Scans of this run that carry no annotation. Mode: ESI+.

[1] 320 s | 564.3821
    105.074 [25]
    152.076 [15]
    165.017 [14]
    178.104 [22]
    183.113 [23]
    191.024 [13]
    219.034 [14]
    249.026 [14]
    270.985 [17]
    278.925 [20]
    298.198 [16]
    324.901 [19]
    338.020 [19]
    340.950 [15]
    349.051 [14]
    360.981 [13]
    400.971 [13]
    411.001 [18]
    411.932 [18]
    413.083 [16]
    423.054 [13]
    433.242 [17]
    446.164 [13]
    451.196 [17]
    469.080 [13]
    513.104 [18]
    531.682 [13]
    564.378 [100]

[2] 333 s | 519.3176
    123.115 [6]
    136.052 [7]
    162.060 [8]
    192.075 [7]
    194.102 [6]
    216.985 [10]
    222.798 [7]
    236.993 [8]
    246.007 [8]
    255.009 [8]
    259.015 [6]
    260.164 [100]
    260.207 [10]
    261.166 [12]
    277.943 [5]
    281.180 [7]
    287.944 [8]
    288.039 [7]
    299.060 [8]
    318.838 [7]
    342.924 [6]
    353.959 [7]
    368.062 [8]
    377.172 [7]
    384.886 [6]
    417.242 [6]
    463.062 [7]
    466.207 [7]

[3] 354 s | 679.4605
    117.093 [5]
    128.950 [5]
    130.066 [6]
    131.008 [6]
    134.089 [5]
    141.107 [6]
    158.076 [6]
    173.022 [5]
    175.036 [5]
    177.136 [6]
    182.965 [6]
    188.977 [6]
    209.082 [6]
    266.108 [5]
    315.697 [5]
    336.800 [7]
    400.016 [5]
    419.100 [5]
    433.097 [5]
    444.285 [6]
    458.071 [5]
    458.931 [5]
    529.173 [6]
    642.608 [5]
    658.534 [5]
    661.307 [5]
    677.105 [5]
    679.458 [100]

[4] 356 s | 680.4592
    115.037 [27]
    167.027 [28]
    212.936 [25]
    268.076 [27]
    286.929 [24]
    337.123 [26]
    342.202 [31]
    400.930 [23]
    421.830 [20]
    428.865 [22]
    428.923 [21]
    431.112 [31]
    437.173 [28]
    437.263 [21]
    442.019 [23]
    456.913 [28]
    466.996 [22]
    488.885 [27]
    489.206 [25]
    513.953 [41]
    527.056 [24]
    548.752 [25]
    551.312 [29]
    552.189 [25]
    591.014 [21]
    604.051 [33]
    676.823 [22]
    680.460 [100]

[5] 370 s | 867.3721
    100.944 [3]
    115.035 [4]
    146.062 [3]
    235.286 [3]
    290.169 [3]
    335.703 [3]
    363.690 [3]
    437.193 [4]
    444.905 [2]
    448.148 [3]
    448.801 [3]
    453.167 [100]
    453.241 [2]
    453.729 [3]
    454.170 [35]
    454.230 [3]
    455.170 [16]
    457.778 [2]
    460.176 [3]
    464.026 [3]
    553.080 [3]
    595.108 [3]
    686.225 [2]
    715.915 [3]
    734.205 [3]
    737.306 [3]
    745.349 [3]
    828.981 [3]

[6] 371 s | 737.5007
    99.002 [7]
    104.035 [12]
    131.008 [8]
    230.112 [11]
    233.019 [9]
    247.075 [8]
    298.095 [8]
    389.039 [10]
    437.191 [12]
    438.188 [19]
    443.233 [9]
    450.887 [8]
    484.982 [9]
    485.044 [10]
    531.764 [7]
    549.229 [9]
    551.136 [10]
    572.137 [7]
    604.151 [7]
    609.199 [7]
    620.388 [11]
    623.248 [9]
    675.962 [8]
    696.285 [9]
    701.193 [8]
    711.887 [8]
    726.479 [9]
    737.500 [100]

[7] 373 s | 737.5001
    87.044 [6]
    102.065 [9]
    203.177 [7]
    225.178 [6]
    243.091 [7]
    243.888 [8]
    293.186 [9]
    338.027 [6]
    345.165 [7]
    387.965 [6]
    398.034 [6]
    406.719 [6]
    412.852 [6]
    437.195 [10]
    456.081 [7]
    484.899 [8]
    486.296 [6]
    501.280 [6]
    512.946 [6]
    513.563 [6]
    522.494 [7]
    525.447 [7]
    545.768 [6]
    595.902 [8]
    618.997 [6]
    663.045 [6]
    695.036 [7]
    737.499 [100]

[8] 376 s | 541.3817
    270.185 [32]
    271.190 [8]
    272.201 [100]
    273.202 [16]

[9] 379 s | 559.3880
    131.897 [12]
    175.147 [10]
    187.104 [14]
    199.095 [10]
    205.043 [10]
    205.097 [11]
    219.111 [12]
    270.182 [41]
    271.189 [14]
    272.201 [100]
    273.200 [20]
    274.221 [11]
    288.197 [18]
    288.240 [12]
    324.074 [13]
    330.161 [10]
    348.097 [12]
    360.901 [11]
    367.007 [10]
    380.938 [13]
    399.972 [12]
    405.990 [12]
    420.008 [12]
    429.175 [10]
    429.884 [13]
    470.428 [18]
    493.208 [12]
    557.112 [11]

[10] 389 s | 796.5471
    107.049 [14]
    116.072 [26]
    229.040 [15]
    239.205 [12]
    267.146 [14]
    274.961 [19]
    339.252 [24]
    343.988 [16]
    376.211 [22]
    422.926 [16]
    452.167 [14]
    465.087 [17]
    494.086 [13]
    510.023 [16]
    549.023 [18]
    577.996 [17]
    584.884 [13]
    610.942 [19]
    631.164 [17]
    640.034 [18]
    674.866 [12]
    695.041 [13]
    726.896 [18]
    733.056 [16]
    746.226 [14]
    755.055 [12]
    792.595 [13]
    796.550 [100]

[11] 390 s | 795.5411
    55.975 [16]
    115.035 [10]
    117.089 [9]
    131.006 [11]
    147.002 [11]
    169.016 [12]
    173.051 [7]
    176.967 [8]
    333.169 [9]
    339.219 [11]
    393.932 [8]
    462.852 [9]
    482.250 [9]
    521.799 [8]
    522.022 [16]
    611.787 [8]
    612.929 [9]
    615.047 [8]
    637.492 [9]
    646.994 [7]
    649.068 [10]
    664.956 [8]
    666.946 [7]
    674.293 [8]
    675.047 [11]
    740.059 [9]
    777.900 [9]
    795.543 [100]

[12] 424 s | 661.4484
    85.085 [11]
    86.102 [11]
    121.087 [8]
    131.083 [7]
    142.098 [10]
    160.908 [7]
    176.072 [7]
    179.081 [8]
    191.010 [7]
    214.084 [10]
    215.051 [7]
    219.152 [7]
    289.082 [9]
    302.197 [11]
    308.114 [7]
    313.902 [8]
    324.321 [7]
    344.184 [7]
    353.167 [7]
    383.146 [9]
    397.218 [10]
    414.276 [7]
    480.175 [8]
    495.262 [12]
    564.291 [8]
    595.160 [7]
    609.415 [7]
    661.450 [100]

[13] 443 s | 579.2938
    64.919 [16]
    101.124 [16]
    129.072 [12]
    129.102 [13]
    169.050 [11]
    221.102 [12]
    226.048 [13]
    259.130 [8]
    268.927 [12]
    277.824 [11]
    290.016 [10]
    290.263 [8]
    301.141 [100]
    302.137 [29]
    303.148 [9]
    303.795 [8]
    307.012 [7]
    318.019 [8]
    342.177 [8]
    349.720 [7]
    351.186 [9]
    354.233 [11]
    362.925 [12]
    447.021 [13]
    491.264 [8]
    495.272 [8]
    503.228 [8]
    577.323 [8]

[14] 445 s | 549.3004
    99.081 [6]
    104.994 [14]
    115.954 [5]
    122.052 [6]
    138.131 [6]
    149.020 [8]
    163.806 [6]
    177.004 [6]
    184.984 [8]
    185.079 [7]
    187.034 [5]
    215.104 [6]
    233.112 [30]
    255.124 [6]
    267.040 [6]
    290.996 [10]
    295.291 [5]
    300.251 [5]
    316.847 [6]
    319.076 [7]
    363.171 [6]
    379.170 [100]
    380.170 [45]
    381.184 [11]
    443.322 [7]
    483.186 [6]
    547.338 [6]
    549.297 [6]

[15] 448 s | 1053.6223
    250.957 [13]
    277.720 [9]
    315.307 [9]
    335.672 [14]
    352.001 [11]
    379.169 [50]
    393.280 [12]
    394.179 [12]
    400.711 [9]
    468.216 [12]
    473.514 [10]
    478.275 [10]
    480.264 [10]
    481.210 [11]
    527.321 [10]
    528.320 [10]
    549.298 [100]
    550.301 [38]
    551.323 [13]
    552.198 [9]
    729.297 [12]
    750.167 [9]
    775.111 [12]
    796.095 [15]
    841.016 [10]
    868.395 [9]
    891.481 [13]
    1049.627 [11]

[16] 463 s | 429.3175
    83.089 [14]
    119.089 [10]
    125.094 [8]
    152.903 [12]
    166.989 [7]
    170.101 [11]
    188.961 [13]
    213.166 [9]
    215.092 [12]
    246.176 [8]
    260.938 [13]
    278.288 [10]
    285.171 [8]
    301.074 [10]
    314.162 [8]
    324.335 [7]
    325.322 [10]
    328.681 [8]
    338.989 [9]
    339.222 [10]
    343.228 [9]
    371.156 [12]
    373.149 [9]
    386.311 [10]
    398.157 [11]
    407.903 [7]
    427.390 [10]
    429.319 [100]

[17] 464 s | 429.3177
    97.100 [13]
    111.127 [9]
    129.068 [15]
    132.103 [12]
    137.102 [15]
    147.118 [14]
    174.020 [12]
    175.115 [11]
    184.071 [13]
    215.018 [12]
    221.131 [17]
    257.143 [10]
    259.088 [9]
    283.238 [16]
    295.191 [12]
    311.171 [9]
    319.211 [12]
    324.328 [13]
    327.079 [12]
    334.171 [12]
    339.223 [11]
    347.248 [12]
    371.193 [16]
    371.254 [16]
    373.206 [16]
    387.250 [13]
    418.779 [10]
    429.320 [100]

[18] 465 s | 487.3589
    153.124 [10]
    158.975 [8]
    177.085 [12]
    177.224 [8]
    186.111 [11]
    228.012 [12]
    245.129 [11]
    260.993 [8]
    264.883 [10]
    267.992 [9]
    276.970 [9]
    291.121 [9]
    293.077 [10]
    311.143 [9]
    321.117 [10]
    323.272 [8]
    343.127 [8]
    357.138 [9]
    371.162 [10]
    375.191 [13]
    417.836 [9]
    428.282 [10]
    429.122 [13]
    432.290 [13]
    437.196 [14]
    440.839 [13]
    485.394 [14]
    487.361 [100]

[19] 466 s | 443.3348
    107.088 [14]
    121.065 [14]
    123.124 [14]
    164.106 [13]
    165.060 [10]
    165.088 [11]
    172.889 [10]
    179.105 [13]
    200.027 [11]
    204.926 [11]
    213.105 [13]
    229.106 [10]
    262.144 [10]
    271.181 [10]
    283.061 [14]
    288.059 [15]
    321.142 [10]
    324.206 [10]
    325.242 [13]
    351.175 [10]
    354.199 [15]
    380.070 [14]
    380.314 [11]
    399.241 [10]
    429.229 [13]
    441.315 [9]
    441.499 [11]
    443.334 [100]

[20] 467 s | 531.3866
    105.069 [15]
    117.085 [10]
    121.082 [11]
    123.022 [10]
    133.088 [16]
    153.136 [13]
    186.995 [10]
    191.098 [27]
    197.046 [15]
    215.135 [11]
    219.004 [11]
    223.157 [11]
    249.063 [14]
    286.138 [17]
    297.278 [15]
    299.118 [12]
    334.250 [10]
    343.137 [11]
    350.225 [11]
    365.179 [16]
    366.195 [11]
    369.719 [14]
    400.083 [12]
    419.193 [18]
    437.501 [14]
    475.320 [13]
    479.224 [19]
    531.384 [100]

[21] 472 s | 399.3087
    105.076 [8]
    107.966 [11]
    119.003 [6]
    159.080 [7]
    165.068 [7]
    170.189 [8]
    173.135 [12]
    177.163 [7]
    186.127 [11]
    214.984 [9]
    220.012 [7]
    233.156 [9]
    268.904 [6]
    270.272 [11]
    279.208 [9]
    289.228 [8]
    295.814 [4]
    313.117 [9]
    355.206 [6]
    368.670 [10]
    397.329 [10]
    399.308 [100]

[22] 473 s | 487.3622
    80.949 [8]
    106.087 [8]
    123.115 [6]
    129.070 [6]
    138.999 [8]
    162.078 [6]
    189.122 [6]
    192.892 [5]
    195.018 [6]
    200.106 [5]
    200.140 [6]
    227.212 [5]
    233.075 [10]
    244.128 [7]
    258.271 [6]
    290.206 [6]
    331.977 [5]
    333.972 [6]
    352.268 [7]
    371.255 [6]
    387.196 [5]
    395.252 [6]
    417.008 [5]
    425.179 [6]
    426.032 [9]
    459.328 [5]
    485.327 [5]
    487.361 [100]

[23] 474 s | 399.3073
    95.083 [13]
    101.004 [14]
    128.105 [10]
    148.033 [5]
    165.095 [8]
    209.916 [8]
    213.079 [13]
    227.083 [10]
    231.003 [9]
    243.017 [9]
    244.112 [7]
    245.973 [8]
    256.064 [13]
    257.239 [9]
    275.123 [6]
    285.104 [11]
    304.710 [9]
    343.226 [12]
    353.230 [9]
    356.214 [14]
    359.735 [7]
    380.352 [9]
    386.831 [8]
    399.305 [100]

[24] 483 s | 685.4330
    80.945 [13]
    113.076 [12]
    128.067 [11]
    157.120 [9]
    164.007 [10]
    164.926 [13]
    176.029 [10]
    199.123 [13]
    203.983 [8]
    208.132 [11]
    216.924 [8]
    246.975 [9]
    277.026 [9]
    300.843 [8]
    316.768 [9]
    407.141 [10]
    408.984 [10]
    411.351 [9]
    441.373 [8]
    455.178 [8]
    463.268 [9]
    512.987 [10]
    570.242 [9]
    573.489 [10]
    575.833 [10]
    609.383 [14]
    672.617 [12]
    685.434 [100]

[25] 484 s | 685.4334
    85.104 [13]
    89.062 [9]
    157.125 [9]
    161.016 [12]
    173.111 [16]
    269.863 [9]
    293.241 [14]
    299.266 [9]
    301.233 [12]
    338.894 [9]
    343.204 [9]
    356.289 [9]
    384.243 [9]
    410.928 [9]
    413.309 [10]
    444.100 [11]
    465.139 [9]
    467.191 [12]
    469.070 [11]
    496.285 [12]
    567.468 [12]
    575.733 [11]
    609.381 [9]
    610.367 [9]
    628.246 [11]
    647.156 [10]
    683.421 [14]
    685.426 [100]

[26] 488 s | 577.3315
    109.101 [12]
    121.102 [11]
    135.004 [9]
    141.079 [9]
    149.014 [8]
    171.100 [8]
    175.036 [9]
    188.125 [12]
    191.010 [11]
    200.880 [8]
    215.102 [11]
    233.112 [15]
    239.137 [14]
    239.282 [13]
    261.139 [12]
    275.120 [9]
    300.960 [11]
    357.153 [8]
    379.171 [100]
    380.171 [38]
    381.173 [17]
    392.096 [9]
    407.202 [35]
    408.200 [12]
    414.927 [9]
    520.365 [10]
    575.406 [16]
    577.331 [24]

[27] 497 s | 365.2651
    117.070 [36]
    144.172 [39]
    149.058 [29]
    175.147 [32]
    217.114 [26]
    228.919 [24]
    255.873 [32]
    256.296 [100]
    271.092 [30]
    273.714 [30]
    303.199 [21]
    324.320 [37]
    338.348 [24]
    345.309 [30]
    349.318 [48]
    363.185 [28]
    363.212 [21]

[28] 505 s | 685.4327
    133.082 [2]
    182.027 [2]
    353.266 [100]
    354.269 [13]
    355.270 [7]
    683.434 [2]
    685.434 [30]

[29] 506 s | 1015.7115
    198.862 [4]
    203.126 [5]
    249.147 [5]
    274.200 [4]
    286.855 [5]
    318.788 [4]
    318.855 [5]
    351.268 [4]
    352.860 [5]
    355.374 [4]
    358.800 [5]
    370.897 [4]
    375.883 [4]
    391.257 [4]
    481.311 [4]
    495.218 [4]
    523.471 [4]
    524.135 [4]
    538.261 [4]
    551.948 [6]
    590.981 [6]
    685.434 [100]
    686.435 [41]
    687.442 [12]
    703.436 [5]
    704.470 [4]
    740.248 [4]
    823.504 [4]

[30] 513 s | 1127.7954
    140.067 [7]
    274.069 [5]
    311.261 [6]
    323.186 [7]
    325.273 [5]
    402.827 [5]
    415.112 [7]
    454.401 [5]
    464.276 [6]
    464.821 [7]
    465.279 [5]
    465.354 [100]
    466.094 [5]
    466.359 [53]
    466.902 [6]
    467.360 [9]
    469.254 [6]
    471.280 [6]
    475.280 [6]
    476.291 [5]
    484.290 [5]
    535.340 [5]
    568.689 [5]
    631.417 [5]
    634.884 [5]
    664.437 [8]
    679.405 [11]
    794.425 [5]

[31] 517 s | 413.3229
    84.081 [28]
    97.004 [9]
    97.061 [14]
    103.027 [9]
    103.862 [12]
    119.090 [10]
    137.142 [11]
    151.150 [10]
    153.054 [10]
    156.075 [7]
    161.019 [10]
    199.162 [10]
    212.007 [11]
    227.151 [9]
    242.286 [8]
    247.140 [10]
    266.081 [9]
    268.125 [7]
    293.220 [7]
    299.264 [16]
    300.261 [11]
    301.147 [10]
    366.401 [9]
    371.162 [9]
    407.927 [7]
    411.339 [8]
    411.467 [10]
    413.324 [100]

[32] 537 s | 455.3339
    153.038 [7]
    174.023 [10]
    178.072 [9]
    184.887 [5]
    193.065 [12]
    215.124 [11]
    235.130 [12]
    239.147 [14]
    249.009 [3]
    261.185 [10]
    276.947 [8]
    277.284 [8]
    284.923 [9]
    293.731 [5]
    302.999 [8]
    308.222 [5]
    315.153 [10]
    339.315 [9]
    345.218 [6]
    372.166 [4]
    398.177 [8]
    399.194 [6]
    419.312 [8]
    451.208 [10]
    452.802 [5]
    453.276 [5]
    453.419 [5]
    455.336 [100]

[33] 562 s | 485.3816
    86.095 [10]
    116.104 [8]
    120.057 [8]
    153.134 [8]
    175.036 [12]
    177.096 [12]
    184.888 [11]
    211.182 [9]
    233.156 [12]
    245.079 [9]
    250.175 [10]
    255.078 [10]
    284.302 [9]
    330.052 [10]
    343.122 [7]
    347.174 [11]
    389.200 [8]
    415.307 [8]
    420.293 [9]
    441.306 [7]
    443.170 [12]
    451.149 [7]
    458.445 [7]
    459.356 [10]
    482.368 [8]
    483.302 [14]
    483.495 [8]
    485.380 [100]

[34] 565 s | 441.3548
    107.049 [7]
    107.082 [5]
    127.083 [5]
    147.039 [7]
    161.130 [7]
    162.904 [5]
    184.879 [6]
    221.089 [7]
    228.135 [4]
    240.285 [8]
    267.078 [7]
    270.281 [7]
    283.258 [6]
    315.157 [5]
    317.260 [5]
    321.146 [6]
    340.125 [8]
    369.234 [4]
    371.162 [10]
    386.245 [5]
    389.161 [6]
    400.195 [5]
    401.325 [4]
    415.089 [6]
    426.289 [6]
    438.503 [7]
    439.308 [6]
    441.355 [100]

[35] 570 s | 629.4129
    87.044 [35]
    101.099 [32]
    117.090 [36]
    132.102 [31]
    175.099 [37]
    186.104 [45]
    210.091 [33]
    229.144 [31]
    233.172 [29]
    246.109 [29]
    262.146 [49]
    266.144 [68]
    267.152 [32]
    290.143 [35]
    308.152 [100]
    317.153 [30]
    363.207 [29]
    365.126 [30]
    371.168 [34]
    398.211 [30]
    456.282 [30]
    469.353 [32]
    485.357 [30]
    568.426 [36]
    588.980 [35]
    626.897 [39]
    627.362 [29]
    627.455 [48]

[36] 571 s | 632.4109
    118.100 [18]
    133.084 [13]
    175.057 [13]
    207.143 [13]
    211.093 [13]
    213.108 [16]
    226.098 [13]
    241.124 [15]
    266.175 [15]
    268.141 [16]
    271.121 [16]
    293.172 [29]
    308.151 [29]
    312.150 [13]
    340.832 [15]
    363.162 [17]
    374.109 [15]
    386.197 [13]
    457.298 [19]
    466.357 [13]
    516.325 [16]
    546.501 [14]
    572.391 [37]
    573.401 [18]
    577.446 [14]
    629.407 [13]
    630.396 [16]
    632.412 [100]

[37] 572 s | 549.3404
    94.074 [25]
    121.068 [25]
    165.055 [23]
    167.081 [24]
    183.069 [98]
    185.081 [29]
    202.085 [25]
    220.142 [22]
    223.060 [21]
    243.129 [26]
    266.147 [40]
    303.217 [23]
    359.200 [21]
    377.209 [22]
    378.197 [44]
    386.855 [22]
    417.259 [21]
    429.293 [22]
    434.253 [37]
    435.253 [23]
    437.218 [51]
    438.218 [22]
    439.227 [45]
    489.340 [21]
    491.339 [33]
    546.378 [59]
    547.386 [62]
    549.338 [100]

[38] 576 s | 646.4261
    113.061 [11]
    125.096 [9]
    132.098 [11]
    145.063 [10]
    165.057 [11]
    207.136 [20]
    208.131 [9]
    213.113 [10]
    216.100 [10]
    234.146 [25]
    241.120 [25]
    262.137 [14]
    280.152 [17]
    283.114 [15]
    362.154 [10]
    391.207 [17]
    472.255 [10]
    474.279 [11]
    515.331 [14]
    534.303 [23]
    535.310 [11]
    586.407 [29]
    587.419 [9]
    589.367 [10]
    590.385 [12]
    642.925 [16]
    644.408 [10]
    646.427 [100]

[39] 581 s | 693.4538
    111.120 [5]
    133.086 [5]
    165.111 [5]
    175.133 [6]
    227.091 [6]
    233.171 [6]
    265.135 [6]
    282.278 [6]
    293.220 [6]
    321.150 [6]
    439.215 [6]
    445.436 [7]
    505.346 [22]
    506.357 [6]
    519.340 [7]
    521.340 [6]
    533.419 [6]
    551.332 [6]
    551.499 [8]
    552.382 [6]
    552.507 [10]
    579.296 [7]
    617.474 [5]
    661.571 [5]
    690.464 [7]
    691.443 [16]
    691.505 [8]
    693.454 [100]

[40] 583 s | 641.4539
    87.045 [12]
    100.035 [12]
    171.095 [13]
    178.130 [16]
    187.107 [12]
    189.127 [14]
    216.136 [24]
    234.150 [17]
    245.132 [12]
    262.143 [30]
    278.140 [29]
    279.143 [21]
    280.152 [100]
    281.155 [13]
    283.264 [18]
    284.155 [15]
    298.162 [58]
    299.169 [15]
    340.176 [19]
    410.279 [15]
    472.265 [12]
    477.317 [82]
    579.409 [17]
    581.426 [14]
    584.392 [24]
    638.427 [15]
    639.423 [17]
    641.446 [28]

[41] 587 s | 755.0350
    157.104 [56]
    175.130 [82]
    186.123 [93]
    211.165 [47]
    213.125 [47]
    215.145 [63]
    233.175 [90]
    235.148 [47]
    244.161 [50]
    273.184 [48]
    278.121 [44]
    291.218 [58]
    299.262 [45]
    364.019 [45]
    380.809 [47]
    413.269 [73]
    487.324 [47]
    491.081 [47]
    505.326 [59]
    531.900 [52]
    577.459 [56]
    722.870 [54]
    751.427 [50]
    751.472 [95]
    751.709 [49]
    752.461 [100]
    752.520 [80]
    753.482 [62]

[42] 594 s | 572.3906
    84.040 [13]
    149.063 [11]
    153.060 [11]
    177.091 [12]
    202.120 [31]
    207.063 [11]
    220.131 [28]
    221.110 [12]
    235.111 [13]
    248.130 [50]
    264.120 [12]
    266.144 [30]
    267.137 [26]
    288.124 [19]
    313.356 [11]
    317.171 [27]
    331.234 [11]
    346.180 [12]
    397.210 [11]
    400.246 [22]
    413.325 [12]
    460.266 [34]
    461.272 [18]
    510.343 [12]
    512.372 [19]
    569.432 [12]
    570.454 [20]
    572.389 [100]

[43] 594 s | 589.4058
    95.083 [10]
    177.083 [8]
    181.084 [10]
    190.119 [9]
    199.130 [100]
    200.132 [14]
    201.108 [9]
    203.926 [8]
    227.086 [8]
    227.110 [9]
    238.781 [12]
    286.143 [10]
    290.090 [8]
    320.219 [9]
    330.208 [10]
    378.233 [16]
    380.981 [8]
    413.265 [20]
    414.271 [17]
    431.118 [9]
    434.289 [9]
    436.965 [8]
    519.337 [11]
    587.265 [9]
    587.391 [9]
    587.439 [13]
    587.495 [9]
    587.545 [14]

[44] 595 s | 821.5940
    117.091 [14]
    133.084 [10]
    176.064 [11]
    249.176 [10]
    281.170 [10]
    284.815 [11]
    326.806 [16]
    333.220 [10]
    337.158 [11]
    352.316 [10]
    369.142 [12]
    371.178 [10]
    413.271 [10]
    424.743 [15]
    429.241 [11]
    432.352 [10]
    433.365 [13]
    512.316 [10]
    534.959 [10]
    550.483 [10]
    583.385 [12]
    600.404 [10]
    630.445 [10]
    660.432 [11]
    698.941 [11]
    707.233 [10]
    818.722 [10]
    821.598 [100]

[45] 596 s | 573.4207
    105.069 [11]
    119.055 [7]
    165.134 [6]
    177.090 [9]
    188.125 [7]
    203.123 [9]
    220.129 [10]
    241.072 [10]
    247.103 [17]
    248.090 [11]
    248.124 [14]
    260.174 [7]
    319.132 [6]
    331.235 [16]
    337.225 [9]
    359.230 [11]
    360.235 [8]
    373.251 [7]
    377.231 [14]
    460.259 [17]
    461.296 [11]
    462.292 [8]
    469.323 [7]
    512.359 [15]
    513.374 [8]
    571.422 [13]
    571.470 [7]
    573.420 [100]

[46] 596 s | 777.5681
    87.044 [18]
    97.102 [9]
    99.077 [9]
    115.076 [10]
    117.100 [12]
    131.031 [9]
    133.084 [8]
    157.102 [12]
    175.133 [17]
    186.124 [12]
    200.117 [8]
    203.140 [10]
    204.133 [9]
    233.179 [10]
    233.231 [8]
    261.162 [10]
    273.184 [11]
    276.275 [8]
    286.182 [8]
    313.190 [8]
    389.241 [9]
    413.274 [10]
    429.290 [13]
    462.321 [10]
    670.230 [9]
    699.455 [10]
    725.518 [10]
    777.568 [100]

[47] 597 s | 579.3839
    87.986 [7]
    149.092 [8]
    175.105 [7]
    189.108 [7]
    193.087 [7]
    210.051 [6]
    211.094 [14]
    281.171 [7]
    282.288 [8]
    282.812 [7]
    283.264 [7]
    285.164 [8]
    312.128 [7]
    353.263 [9]
    357.303 [8]
    413.290 [9]
    459.292 [8]
    467.262 [15]
    467.354 [7]
    468.259 [7]
    501.368 [8]
    520.374 [7]
    521.295 [7]
    525.228 [8]
    551.438 [7]
    576.876 [14]
    577.369 [31]
    579.384 [100]

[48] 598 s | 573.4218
    151.079 [7]
    168.097 [8]
    175.082 [9]
    177.054 [8]
    177.085 [12]
    247.104 [9]
    248.095 [7]
    248.126 [10]
    266.138 [11]
    304.828 [8]
    321.249 [7]
    331.236 [15]
    333.238 [8]
    349.159 [7]
    359.232 [10]
    377.236 [9]
    394.844 [9]
    400.243 [11]
    409.205 [7]
    460.325 [8]
    461.295 [40]
    465.239 [7]
    512.363 [9]
    535.351 [7]
    570.391 [10]
    571.416 [8]
    571.453 [13]
    573.421 [100]

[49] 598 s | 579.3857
    87.046 [7]
    154.055 [10]
    165.921 [8]
    191.046 [7]
    193.087 [7]
    194.122 [7]
    263.074 [7]
    291.205 [7]
    301.216 [7]
    318.199 [7]
    329.013 [7]
    336.260 [7]
    348.783 [7]
    355.127 [8]
    365.139 [7]
    369.379 [8]
    435.234 [7]
    441.334 [7]
    453.372 [8]
    457.785 [7]
    466.812 [7]
    467.257 [9]
    539.285 [8]
    560.001 [8]
    576.386 [8]
    577.314 [11]
    577.373 [21]
    579.387 [100]

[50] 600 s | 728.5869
    87.048 [22]
    90.065 [11]
    111.120 [13]
    133.080 [13]
    199.148 [10]
    203.123 [10]
    203.160 [10]
    221.143 [12]
    241.078 [11]
    243.280 [10]
    311.217 [12]
    331.217 [11]
    334.210 [10]
    337.105 [24]
    338.173 [12]
    341.337 [15]
    370.194 [10]
    371.162 [10]
    448.278 [10]
    512.797 [12]
    561.372 [14]
    577.366 [10]
    589.531 [12]
    618.345 [10]
    685.433 [100]
    686.437 [36]
    688.436 [11]
    704.966 [13]

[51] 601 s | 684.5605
    86.100 [35]
    113.137 [44]
    116.084 [41]
    133.089 [76]
    157.083 [36]
    192.900 [41]
    193.093 [37]
    200.118 [41]
    215.140 [74]
    291.215 [37]
    299.159 [36]
    299.194 [40]
    331.223 [36]
    341.350 [43]
    349.853 [41]
    364.243 [36]
    477.320 [61]
    497.455 [38]
    547.469 [53]
    577.450 [47]
    579.459 [35]
    579.512 [35]
    637.477 [44]
    667.526 [40]
    667.535 [49]
    681.460 [43]
    682.437 [51]
    684.560 [100]

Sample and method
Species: Pseudomonas aeruginosa
Acquired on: maXis
Preparation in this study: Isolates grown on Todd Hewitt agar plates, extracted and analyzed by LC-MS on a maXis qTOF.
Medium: Todd Hewitt agar
Material: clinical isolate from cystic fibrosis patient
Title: CF Strains Todd Hewitt Agar
Keywords: Cystic fibrosis, bacterial isolates
